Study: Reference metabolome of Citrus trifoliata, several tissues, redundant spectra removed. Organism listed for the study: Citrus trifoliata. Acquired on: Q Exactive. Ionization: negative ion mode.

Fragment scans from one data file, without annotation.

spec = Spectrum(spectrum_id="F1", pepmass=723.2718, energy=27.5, peak_list={59.0125: 100, 71.0125: 36, 73.0281: 12, 85.0282: 24, 87.0074: 11, 89.0232: 11, 101.0232: 23, 113.0233: 22, 269.0453: 9, 515.2496: 38, 533.2601: 52, 551.2695: 10, 575.2698: 26, 593.2813: 19})

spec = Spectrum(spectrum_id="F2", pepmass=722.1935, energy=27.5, peak_list={160.0394: 100, 161.0429: 5, 722.1932: 14})

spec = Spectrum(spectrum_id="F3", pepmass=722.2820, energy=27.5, peak_list={59.0125: 20, 61.9870: 100, 209.1176: 30, 211.1331: 5, 277.2171: 19})

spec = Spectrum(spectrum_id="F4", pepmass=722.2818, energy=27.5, peak_list={59.0125: 13, 61.9870: 100})

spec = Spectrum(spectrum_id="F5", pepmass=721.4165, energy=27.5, peak_list={59.0125: 100, 71.0125: 9, 85.0281: 7, 85.0645: 7, 101.0232: 9, 113.0232: 7, 161.0449: 4, 617.4059: 11, 635.4150: 9, 677.4265: 12})

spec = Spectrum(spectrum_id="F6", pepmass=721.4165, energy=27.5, peak_list={59.0125: 100, 71.0126: 5, 635.4133: 5})

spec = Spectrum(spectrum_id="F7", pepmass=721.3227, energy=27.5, peak_list={59.0125: 100})

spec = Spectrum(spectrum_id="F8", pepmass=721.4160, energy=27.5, peak_list={59.0125: 100, 61.9870: 10, 71.0125: 22, 73.0281: 21, 83.0126: 6, 85.0282: 5, 89.0231: 8, 101.0232: 22, 113.0232: 11, 149.0443: 6, 161.0447: 11, 221.0658: 5, 349.1654: 7, 647.4156: 10})

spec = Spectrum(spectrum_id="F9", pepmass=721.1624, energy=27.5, peak_list={59.0125: 62, 71.0125: 15, 72.9918: 16, 93.0333: 16, 111.0076: 89, 119.0491: 27, 160.0394: 15, 163.0390: 22, 173.0082: 22, 197.0963: 43, 205.0346: 51, 283.0972: 17, 301.1079: 100, 345.0974: 46})

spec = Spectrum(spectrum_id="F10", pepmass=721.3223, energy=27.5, peak_list={59.0125: 100, 61.9870: 5, 225.1126: 5, 277.2169: 5})

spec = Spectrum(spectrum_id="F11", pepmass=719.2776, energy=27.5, peak_list={59.0125: 42, 71.0125: 28, 85.0282: 29, 89.0232: 16, 101.0233: 17, 103.0389: 57, 113.0232: 10, 161.0963: 14, 179.1072: 11, 265.0923: 48, 427.1971: 10, 471.1876: 12, 633.2383: 11, 719.2760: 100})

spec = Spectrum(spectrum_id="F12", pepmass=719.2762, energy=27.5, peak_list={59.0125: 44, 71.0125: 32, 85.0282: 34, 89.0232: 15, 101.0232: 19, 103.0389: 65, 113.0233: 10, 161.0962: 16, 179.1068: 14, 265.0925: 51, 471.1878: 17, 633.2405: 12, 675.2798: 9, 719.2743: 100})

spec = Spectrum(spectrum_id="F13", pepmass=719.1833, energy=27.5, peak_list={59.0125: 8, 71.0125: 5, 111.0076: 6, 119.0491: 100, 163.0391: 78, 164.0453: 5, 175.0027: 9, 190.0263: 26, 205.0499: 28, 223.0607: 4, 367.1030: 29, 531.1503: 53, 532.1537: 7})

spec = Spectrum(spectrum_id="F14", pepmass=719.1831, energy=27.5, peak_list={111.0076: 13, 119.0491: 100, 163.0392: 38, 175.0030: 8, 176.0107: 19, 177.0548: 15, 190.0264: 21, 191.0342: 23, 205.0499: 26, 209.0447: 5, 353.0876: 15, 367.1031: 21, 531.1505: 70, 532.1544: 10})

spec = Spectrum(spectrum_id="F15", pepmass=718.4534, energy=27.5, peak_list={61.9870: 100})

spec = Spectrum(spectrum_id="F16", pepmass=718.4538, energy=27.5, peak_list={59.0125: 4, 61.9870: 100})

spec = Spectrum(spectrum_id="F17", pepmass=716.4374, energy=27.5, peak_list={61.9870: 100})

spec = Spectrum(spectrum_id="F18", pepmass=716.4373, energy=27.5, peak_list={59.0125: 25, 61.9870: 100, 149.0962: 15, 150.0995: 5, 598.4189: 12, 656.4603: 5})

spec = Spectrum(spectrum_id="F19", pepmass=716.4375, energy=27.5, peak_list={59.0125: 23, 61.9870: 100, 149.0961: 6, 598.4195: 5})

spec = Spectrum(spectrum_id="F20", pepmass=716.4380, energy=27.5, peak_list={59.0125: 4, 61.9870: 100})

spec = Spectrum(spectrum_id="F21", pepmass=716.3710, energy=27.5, peak_list={61.9870: 100})

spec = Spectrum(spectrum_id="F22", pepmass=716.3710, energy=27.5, peak_list={61.9870: 100})

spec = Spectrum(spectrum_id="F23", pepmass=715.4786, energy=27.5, peak_list={59.0125: 83, 121.1011: 14, 149.0961: 90, 150.0993: 7, 597.4157: 100, 598.4193: 16, 655.4578: 24, 656.4631: 6})

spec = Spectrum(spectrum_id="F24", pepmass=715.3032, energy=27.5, peak_list={59.0125: 100, 71.0125: 23, 73.0281: 19, 83.0125: 7, 85.0282: 5, 89.0231: 13, 101.0232: 27, 113.0232: 9, 119.0339: 6, 149.0446: 8, 161.0445: 11, 221.0658: 5, 381.1759: 7, 509.2016: 7})

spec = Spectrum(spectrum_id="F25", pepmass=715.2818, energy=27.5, peak_list={59.0124: 37, 71.0125: 25, 85.0282: 20, 89.0231: 19, 101.0232: 14, 103.0388: 28, 113.0232: 11, 119.0338: 9, 160.0395: 50, 265.0927: 57, 467.1922: 9, 509.2024: 10, 553.2272: 14, 715.2822: 100})

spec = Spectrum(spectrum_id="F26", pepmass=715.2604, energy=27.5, peak_list={174.0312: 9, 190.0263: 6, 206.0213: 6, 227.0706: 4, 245.0814: 100, 246.0849: 7})

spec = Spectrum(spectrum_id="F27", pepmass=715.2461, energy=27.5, peak_list={59.0125: 49, 71.0125: 73, 85.0282: 32, 89.0231: 26, 101.0232: 23, 103.0389: 67, 108.0205: 24, 152.0105: 28, 157.0497: 21, 247.0818: 35, 265.0928: 100, 315.0721: 35, 553.1898: 20, 715.2474: 41})

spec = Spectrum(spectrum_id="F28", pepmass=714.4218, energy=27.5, peak_list={59.0125: 15, 61.9870: 100, 147.0806: 6, 596.4033: 7})

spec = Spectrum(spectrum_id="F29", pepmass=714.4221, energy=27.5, peak_list={59.0125: 36, 61.9870: 100, 147.0806: 8, 596.4036: 9, 654.4406: 5})

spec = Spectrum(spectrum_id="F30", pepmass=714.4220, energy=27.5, peak_list={59.0125: 9, 61.9870: 100})

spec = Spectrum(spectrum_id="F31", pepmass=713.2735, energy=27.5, peak_list={59.0125: 43, 61.9870: 100, 121.0283: 19, 125.0962: 30, 201.1126: 33, 277.0767: 19, 277.2178: 26, 293.2112: 19, 307.0864: 47, 345.1383: 35, 397.1342: 37, 405.1609: 48, 593.2723: 21, 653.3383: 47})

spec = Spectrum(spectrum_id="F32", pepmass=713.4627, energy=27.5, peak_list={59.0125: 97, 61.9869: 6, 119.0855: 11, 147.0805: 82, 148.0835: 4, 595.3998: 100, 596.4028: 22, 653.4421: 24, 654.4438: 5})

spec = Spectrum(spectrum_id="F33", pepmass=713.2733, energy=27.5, peak_list={59.0125: 100, 61.9870: 60, 66.9164: 7, 71.0125: 7, 79.9560: 18, 171.1020: 13, 175.0386: 19, 201.1127: 9, 209.1183: 9, 245.0813: 41, 263.0925: 17, 271.0934: 8, 601.8000: 7, 615.7560: 7})

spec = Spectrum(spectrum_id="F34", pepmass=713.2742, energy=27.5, peak_list={59.0125: 19, 61.9870: 57, 71.0126: 14, 89.0232: 17, 96.9588: 11, 101.0232: 12, 201.1118: 11, 235.0830: 11, 277.2165: 50, 397.1342: 100, 398.1384: 18, 415.1453: 30, 470.0258: 11, 681.2542: 19})

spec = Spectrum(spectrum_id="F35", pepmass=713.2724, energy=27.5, peak_list={59.0125: 26, 61.9871: 100, 71.0127: 12, 79.9559: 22, 87.0074: 14, 89.0232: 12, 157.1219: 11, 198.0922: 19, 245.0817: 24, 267.8730: 10, 293.2144: 11, 300.1609: 13, 335.0909: 13, 432.4977: 11})

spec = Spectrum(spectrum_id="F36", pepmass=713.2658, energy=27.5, peak_list={59.0125: 22, 61.9870: 14, 71.0126: 5, 83.0125: 4, 113.0233: 4, 166.0260: 7, 179.0342: 15, 259.1700: 8, 261.1491: 6, 303.1599: 100, 304.1634: 9, 327.1595: 16, 465.2125: 28, 507.2228: 18})

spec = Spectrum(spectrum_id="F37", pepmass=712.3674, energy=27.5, peak_list={59.0125: 18, 71.0125: 11, 101.0233: 8, 113.0709: 12, 119.0490: 16, 130.0609: 8, 195.1384: 8, 212.1397: 13, 241.1440: 34, 269.1614: 13, 465.2134: 8, 507.2239: 24, 668.3410: 100, 669.3430: 18})

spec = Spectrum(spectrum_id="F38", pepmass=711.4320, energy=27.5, peak_list={59.0125: 85, 61.9870: 16, 71.0125: 25, 73.0282: 8, 83.0125: 4, 85.0282: 14, 89.0232: 5, 101.0232: 18, 113.0233: 10, 151.0031: 4, 269.0457: 7, 435.3466: 7, 651.4088: 6, 711.4327: 100})

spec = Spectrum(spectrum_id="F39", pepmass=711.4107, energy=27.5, peak_list={59.0125: 20, 61.9870: 20, 73.0282: 11, 85.0282: 8, 87.0438: 17, 147.0441: 67, 503.3175: 8, 529.3301: 7, 547.3428: 44, 577.3528: 100, 578.3564: 21, 603.3694: 18, 651.3904: 35, 652.3961: 10})

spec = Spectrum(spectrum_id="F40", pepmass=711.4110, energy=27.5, peak_list={59.0125: 15, 61.9870: 8, 73.0282: 9, 85.0279: 7, 87.0439: 26, 147.0442: 58, 503.3123: 7, 529.3295: 7, 547.3430: 40, 548.3472: 8, 577.3531: 100, 578.3557: 25, 603.3688: 23, 651.3911: 14})

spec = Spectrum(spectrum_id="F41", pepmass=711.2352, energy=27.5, peak_list={59.0125: 100, 71.0125: 13, 97.0282: 5, 101.0232: 5, 203.0553: 12, 299.0194: 8, 667.1494: 9})

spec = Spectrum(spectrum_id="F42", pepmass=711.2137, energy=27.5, peak_list={59.0125: 100, 71.0125: 9, 85.0282: 5, 101.0231: 8, 113.0233: 4, 161.0446: 5, 269.1029: 10, 311.1132: 5})

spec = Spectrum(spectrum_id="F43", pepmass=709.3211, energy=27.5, peak_list={59.0124: 97, 61.9870: 100, 71.0124: 19, 175.0394: 29, 183.1381: 39, 199.0968: 19, 201.0552: 37, 209.1175: 21, 211.1331: 79, 245.0818: 39, 271.0970: 28, 589.2436: 16, 677.2968: 21, 709.3196: 25})

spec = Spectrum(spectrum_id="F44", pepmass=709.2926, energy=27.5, peak_list={59.0125: 50, 71.0125: 27, 73.0281: 10, 85.0282: 20, 89.0231: 11, 101.0232: 16, 103.0388: 34, 113.0233: 10, 265.0929: 7, 375.2021: 9, 417.2126: 9, 649.3795: 9, 665.3018: 100, 666.3046: 17})

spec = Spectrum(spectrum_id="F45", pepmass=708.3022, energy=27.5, peak_list={61.9870: 100})

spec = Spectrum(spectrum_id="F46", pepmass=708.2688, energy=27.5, peak_list={59.0125: 38, 61.9870: 21, 71.0125: 16, 101.0054: 20, 101.0596: 72, 393.1915: 44, 431.1891: 22, 533.2567: 20, 543.2601: 17, 577.2468: 100, 578.2512: 15, 586.3022: 25, 587.2457: 23, 664.2801: 35})

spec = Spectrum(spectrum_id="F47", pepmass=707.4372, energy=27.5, peak_list={59.0125: 100, 61.9870: 5, 71.0125: 9, 85.0282: 4, 101.0233: 7, 587.3945: 5, 605.4052: 16, 647.4165: 20, 648.4200: 5})

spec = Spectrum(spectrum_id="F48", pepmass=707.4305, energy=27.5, peak_list={59.0125: 31, 61.9870: 4, 71.0125: 5, 87.0077: 8, 101.0231: 7, 152.9945: 4, 225.1487: 6, 277.2170: 100, 278.2211: 8, 369.1921: 4, 387.2029: 7})

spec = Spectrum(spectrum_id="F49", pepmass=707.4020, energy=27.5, peak_list={59.0125: 100, 61.9870: 5, 71.0125: 13, 73.0281: 5, 85.0282: 8, 89.0232: 5, 101.0232: 7, 113.0232: 11, 161.0445: 5, 197.1176: 5, 309.2070: 12, 503.3383: 6, 647.3796: 27, 648.3813: 5})

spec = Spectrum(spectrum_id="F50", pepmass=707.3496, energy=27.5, peak_list={59.0125: 74, 61.9870: 10, 71.0125: 31, 85.0282: 11, 89.0231: 21, 101.0232: 20, 111.0803: 10, 113.0232: 13, 197.1176: 45, 291.1964: 13, 309.2070: 100, 397.1347: 19, 415.1455: 34, 647.3796: 9})

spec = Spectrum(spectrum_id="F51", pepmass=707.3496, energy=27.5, peak_list={59.0125: 74, 61.9870: 10, 71.0125: 31, 85.0282: 11, 89.0231: 21, 101.0232: 20, 111.0803: 10, 113.0232: 13, 197.1176: 45, 291.1964: 13, 309.2070: 100, 397.1347: 19, 415.1455: 34, 647.3796: 9})

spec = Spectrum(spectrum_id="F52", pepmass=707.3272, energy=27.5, peak_list={59.0125: 70, 61.9870: 10, 71.0125: 19, 73.0281: 9, 89.0231: 7, 101.0232: 9, 363.2184: 9, 393.1924: 13, 561.3064: 29, 577.2467: 13, 619.3478: 100, 620.3516: 17, 647.3702: 11, 665.3726: 8})

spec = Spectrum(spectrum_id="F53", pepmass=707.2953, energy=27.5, peak_list={59.0125: 81, 71.0125: 25, 85.0282: 24, 94.0286: 28, 122.0600: 47, 152.0707: 100, 265.0940: 29, 319.1298: 46, 515.2126: 26, 550.2177: 28, 599.2510: 47, 643.2393: 60, 675.2673: 75, 707.3011: 63})

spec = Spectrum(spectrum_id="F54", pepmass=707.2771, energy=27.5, peak_list={59.0125: 100, 71.0125: 31, 73.0282: 18, 83.0126: 6, 85.0282: 10, 89.0231: 13, 101.0232: 19, 113.0232: 17, 161.0446: 8, 191.0554: 5, 499.2545: 8, 517.2645: 19, 559.2750: 9, 577.2859: 9})

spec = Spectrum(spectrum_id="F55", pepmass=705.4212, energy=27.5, peak_list={59.0125: 100, 61.9870: 5})

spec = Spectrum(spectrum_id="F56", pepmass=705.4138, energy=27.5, peak_list={59.0124: 50, 61.9869: 40, 77.0541: 9, 83.0485: 9, 108.1253: 10, 147.0801: 12, 192.9217: 9, 209.1177: 100, 247.2693: 9, 277.2175: 85, 334.7636: 9, 393.2131: 10, 634.0664: 10, 705.4149: 28})

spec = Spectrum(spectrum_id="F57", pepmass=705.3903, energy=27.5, peak_list={59.0125: 8, 79.0540: 4, 155.0732: 7, 165.1276: 5, 180.0813: 7, 181.1227: 6, 198.0918: 100, 199.0951: 6, 209.1177: 20, 289.1807: 4, 307.1911: 10})

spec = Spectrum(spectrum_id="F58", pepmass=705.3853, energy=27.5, peak_list={59.0125: 100, 61.9870: 20, 71.0125: 14, 85.0281: 8, 101.0234: 6, 113.0232: 4, 161.0444: 4, 209.1173: 4, 571.3628: 25, 572.3649: 5, 631.3855: 6, 661.3960: 8})

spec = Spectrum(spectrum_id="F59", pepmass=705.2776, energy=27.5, peak_list={59.0125: 5, 229.0975: 8, 243.1134: 12, 244.1211: 5, 257.0930: 27, 259.1085: 10, 272.1164: 14, 275.1037: 12, 290.1271: 9, 331.1295: 5, 334.1170: 6, 349.1402: 100, 350.1432: 8})

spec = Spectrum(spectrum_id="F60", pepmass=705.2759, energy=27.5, peak_list={59.0125: 100, 71.0125: 40, 87.0075: 36, 89.0231: 29, 101.0232: 46, 121.0648: 19, 149.0599: 32, 209.1176: 20, 289.1808: 60, 307.1913: 65, 397.1344: 33, 415.1461: 29, 501.2129: 20, 705.2726: 85})

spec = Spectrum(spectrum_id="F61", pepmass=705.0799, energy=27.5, peak_list={59.0125: 8, 65.0019: 9, 71.0125: 7, 75.0073: 7, 107.0126: 16, 151.0027: 43, 165.0007: 25, 255.0299: 6, 316.0047: 7, 317.0121: 23, 327.0871: 7, 625.1229: 100, 626.1257: 13, 705.0801: 29})

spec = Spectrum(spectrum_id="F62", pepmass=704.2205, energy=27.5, peak_list={59.0125: 7, 61.9870: 100})

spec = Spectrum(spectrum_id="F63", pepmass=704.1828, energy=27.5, peak_list={111.0076: 5, 160.0395: 100, 161.0430: 5, 204.0296: 5, 327.0870: 4, 328.0904: 5, 366.0827: 37, 390.0830: 11})

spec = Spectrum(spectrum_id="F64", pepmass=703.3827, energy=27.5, peak_list={59.0125: 57, 61.9870: 35, 171.1014: 41, 209.1177: 88, 210.1207: 53, 255.2325: 100, 256.2366: 71, 507.0738: 29, 515.9052: 30})

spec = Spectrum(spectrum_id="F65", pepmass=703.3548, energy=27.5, peak_list={59.0125: 100, 61.9870: 11, 71.0125: 36, 73.0281: 10, 85.0282: 14, 89.0232: 13, 101.0233: 24, 113.0233: 12, 509.3124: 15, 527.3208: 22, 551.3229: 13, 569.3326: 83, 570.3351: 11, 581.3317: 9})

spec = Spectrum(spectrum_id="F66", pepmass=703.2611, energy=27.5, peak_list={59.0125: 39, 71.0125: 20, 94.0287: 16, 122.0601: 35, 150.0551: 18, 152.0708: 36, 426.1459: 28, 456.1558: 27, 565.2090: 17, 595.2198: 100, 596.2219: 19, 627.2450: 47, 671.2355: 56, 703.2552: 16})

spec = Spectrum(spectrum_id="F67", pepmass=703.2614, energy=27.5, peak_list={59.0125: 25, 71.0126: 16, 72.9918: 52, 85.0281: 10, 149.0234: 12, 190.0263: 25, 205.0498: 19, 265.0929: 10, 273.1495: 100, 289.1446: 35, 317.1390: 62, 367.1030: 10, 541.1921: 17, 703.2590: 75})

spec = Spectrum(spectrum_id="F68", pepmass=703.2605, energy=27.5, peak_list={59.0125: 29, 71.0125: 18, 72.9918: 62, 85.0281: 11, 149.0233: 12, 175.0027: 11, 190.0262: 29, 205.0499: 21, 265.0932: 11, 273.1494: 100, 289.1445: 37, 317.1390: 65, 541.1927: 14, 703.2597: 70})

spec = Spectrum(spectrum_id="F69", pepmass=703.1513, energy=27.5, peak_list={72.9918: 17, 85.0282: 6, 111.0076: 87, 119.0491: 39, 143.0338: 7, 154.9977: 11, 163.0391: 20, 169.0132: 16, 173.0082: 28, 205.0346: 70, 237.0919: 8, 283.0977: 12, 327.0872: 100, 328.0901: 9})

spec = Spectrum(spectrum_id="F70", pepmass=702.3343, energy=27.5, peak_list={61.9870: 100})

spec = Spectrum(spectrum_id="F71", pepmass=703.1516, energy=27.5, peak_list={97.0282: 4, 111.0076: 21, 119.0491: 57, 143.0339: 6, 163.0391: 22, 169.0133: 28, 205.0345: 8, 237.0918: 6, 283.0972: 5, 327.0871: 100, 328.0907: 9})

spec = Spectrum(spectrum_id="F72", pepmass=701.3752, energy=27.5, peak_list={59.0125: 16, 71.0125: 10, 85.0282: 8, 89.0232: 7, 109.0648: 16, 123.0803: 8, 135.0805: 15, 138.0678: 7, 150.0677: 9, 153.0912: 36, 217.1075: 100, 320.1985: 8, 683.3633: 9, 701.3759: 84})

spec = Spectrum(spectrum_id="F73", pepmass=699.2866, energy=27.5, peak_list={59.0125: 30, 71.0125: 18, 85.0282: 19, 89.0232: 17, 93.0333: 5, 101.0232: 14, 103.0389: 29, 113.0234: 7, 119.0341: 6, 151.0029: 7, 265.0927: 42, 451.1970: 12, 493.2076: 13, 699.2872: 100})

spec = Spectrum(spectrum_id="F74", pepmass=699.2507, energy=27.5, peak_list={59.0125: 25, 71.0125: 15, 73.0281: 8, 89.0231: 10, 101.0232: 11, 113.0234: 5, 245.1544: 6, 271.1339: 6, 273.1487: 6, 433.1867: 9, 451.1971: 100, 452.2009: 14, 493.2080: 20, 655.2587: 10})

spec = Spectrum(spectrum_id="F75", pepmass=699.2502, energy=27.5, peak_list={59.0125: 29, 71.0125: 21, 73.0281: 16, 89.0230: 9, 101.0231: 13, 106.0412: 11, 227.1439: 10, 241.1446: 13, 289.1445: 92, 290.1481: 9, 331.1556: 10, 451.1971: 31, 493.2077: 100, 494.2124: 13})

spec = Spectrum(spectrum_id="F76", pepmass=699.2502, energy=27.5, peak_list={59.0125: 29, 71.0125: 21, 73.0281: 16, 89.0230: 9, 101.0231: 13, 106.0412: 11, 227.1439: 10, 241.1446: 13, 289.1445: 92, 290.1481: 9, 331.1556: 10, 451.1971: 31, 493.2077: 100, 494.2124: 13})

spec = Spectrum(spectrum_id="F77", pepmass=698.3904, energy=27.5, peak_list={59.0125: 7, 61.9870: 100, 580.3622: 6})

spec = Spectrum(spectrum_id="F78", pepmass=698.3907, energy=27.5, peak_list={59.0125: 8, 61.9870: 100, 201.1126: 16, 202.1160: 5, 277.2173: 5, 278.2202: 5, 580.3602: 5})

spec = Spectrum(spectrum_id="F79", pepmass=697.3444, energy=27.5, peak_list={59.0125: 42, 71.0125: 20, 73.0282: 14, 85.0282: 9, 89.0231: 6, 101.0232: 15, 113.0232: 8, 433.1865: 5, 451.1974: 11, 475.1977: 12, 493.2077: 100, 494.2110: 15, 535.2178: 7, 697.3484: 61})

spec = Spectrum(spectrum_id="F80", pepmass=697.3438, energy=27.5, peak_list={59.0125: 92, 61.9870: 41, 71.0125: 18, 101.0231: 11, 113.0235: 7, 125.0962: 9, 209.1177: 11, 231.1384: 12, 383.2225: 12, 401.2329: 10, 619.3116: 100, 620.3156: 14, 637.3079: 11, 637.4212: 7})

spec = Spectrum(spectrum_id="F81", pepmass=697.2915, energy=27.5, peak_list={57.0332: 19, 59.0125: 100, 61.9870: 29, 71.0125: 42, 85.0282: 28, 89.0230: 17, 101.0232: 22, 103.0389: 33, 139.1118: 20, 195.1383: 20, 201.1126: 41, 239.1285: 30, 449.1983: 18, 697.2815: 78})

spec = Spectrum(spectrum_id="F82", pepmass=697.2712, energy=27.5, peak_list={59.0125: 48, 71.0125: 22, 149.0232: 19, 150.0313: 15, 175.0026: 27, 176.0107: 64, 190.0264: 80, 191.0341: 78, 205.0499: 79, 223.0610: 15, 593.2596: 71, 611.2700: 58, 653.2805: 100, 654.2838: 15})

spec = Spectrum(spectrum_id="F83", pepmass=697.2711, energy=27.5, peak_list={57.0332: 6, 59.0125: 19, 71.0125: 14, 85.0282: 17, 89.0231: 5, 101.0231: 8, 103.0389: 25, 195.1381: 5, 241.1441: 27, 431.1709: 8, 449.1815: 19, 463.1973: 7, 491.1927: 5, 697.2702: 100})

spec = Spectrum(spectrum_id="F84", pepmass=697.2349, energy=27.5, peak_list={59.0125: 29, 61.9870: 10, 71.0126: 17, 85.0282: 9, 89.0231: 7, 101.0232: 12, 136.0519: 20, 151.0754: 39, 195.0655: 57, 357.1192: 15, 449.1814: 100, 450.1850: 12, 491.1919: 13, 697.2266: 11})

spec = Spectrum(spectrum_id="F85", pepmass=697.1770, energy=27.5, peak_list={59.0125: 100, 175.0391: 8, 263.0921: 5, 594.2426: 5, 595.2449: 7})

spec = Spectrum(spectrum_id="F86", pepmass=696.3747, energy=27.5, peak_list={59.0125: 16, 61.9870: 100, 201.1123: 8, 277.2171: 5, 578.3564: 5})

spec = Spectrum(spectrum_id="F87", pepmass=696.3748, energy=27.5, peak_list={59.0125: 28, 61.9870: 100, 201.1125: 10, 277.2171: 8, 578.3565: 6})

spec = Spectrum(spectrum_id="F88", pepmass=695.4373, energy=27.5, peak_list={59.0125: 100, 61.9870: 4, 71.0125: 8, 101.0232: 6, 391.2852: 4, 635.4160: 15, 695.4383: 21})

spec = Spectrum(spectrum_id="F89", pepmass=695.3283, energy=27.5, peak_list={57.0332: 22, 59.0125: 16, 71.0125: 6, 137.0962: 10, 149.0962: 10, 165.1276: 5, 195.1383: 58, 239.1284: 100, 240.1319: 7, 241.1440: 17, 263.1286: 32, 369.1914: 6, 429.2133: 7, 455.1922: 6})

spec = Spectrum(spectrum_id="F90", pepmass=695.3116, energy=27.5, peak_list={59.0125: 100, 78.9577: 13, 695.3098: 51})

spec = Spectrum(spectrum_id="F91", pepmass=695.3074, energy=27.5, peak_list={59.0125: 11, 61.9870: 17, 145.0286: 9, 173.0599: 7, 174.0314: 16, 175.0392: 58, 175.0748: 6, 187.0394: 7, 201.0551: 64, 206.0214: 14, 227.0711: 8, 245.0817: 24, 263.0926: 10, 695.3064: 100})
